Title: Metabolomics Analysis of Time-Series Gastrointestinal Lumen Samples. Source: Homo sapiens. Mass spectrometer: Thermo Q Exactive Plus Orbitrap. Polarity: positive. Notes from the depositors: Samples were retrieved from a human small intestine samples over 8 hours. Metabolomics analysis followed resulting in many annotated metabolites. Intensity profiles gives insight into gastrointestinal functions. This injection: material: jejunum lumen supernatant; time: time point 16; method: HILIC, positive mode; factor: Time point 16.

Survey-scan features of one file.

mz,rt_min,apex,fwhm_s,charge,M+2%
285.124,1.52,3.3e5,2,-,-
271.145,1.52,3.2e5,2,-,-
497.348,1.52,2.9e5,2,-,-
238.166,1.52,2.8e5,1,-,-
315.135,1.52,2.6e5,2,-,-
293.187,1.52,5.8e5,2,-,-
345.128,1.52,5.3e5,1,1,-
349.140,1.52,5.0e5,1,-,-
210.112,1.52,3.6e5,3,-,-
258.171,1.52,2.9e5,2,-,-
144.102,1.53,2.2e6,1,-,-
335.161,1.53,1.2e6,2,1,-
142.123,1.53,9.8e5,2,-,-
305.187,1.53,8.5e5,2,-,-
303.135,1.53,7.8e5,3,1,-
180.102,1.53,7.6e5,2,-,-
333.182,1.53,5.2e5,2,-,-
126.092,1.53,4.8e5,2,-,-
125.096,1.53,3.3e5,2,-,-
107.086,1.53,2.8e5,2,-,-
74.097,1.54,1.8e6,2,-,-
303.171,1.54,1.8e6,2,1,-
380.255,1.54,3.9e5,2,-,-
153.091,1.54,3.4e5,2,-,-
152.107,1.54,3.2e5,2,-,-
333.145,1.55,1.5e6,4,1,-
301.119,1.55,8.4e5,3,1,-
330.158,1.55,6.5e5,3,-,-
378.203,1.55,6.5e5,2,1,-
331.166,1.55,4.8e5,3,1,-
195.088,1.55,2.8e5,2,-,-
245.089,1.56,1.8e6,2,-,-
188.067,1.56,7.0e5,2,-,-
77.039,1.56,1.4e6,9,1,-
102.128,1.56,1.4e6,20,-,-
60.045,1.56,1.1e6,7,-,-
88.112,1.56,9.3e5,3,-,-
330.301,1.56,9.3e5,2,-,-
301.155,1.56,8.3e5,3,1,-
95.049,1.56,4.2e5,73,-,-
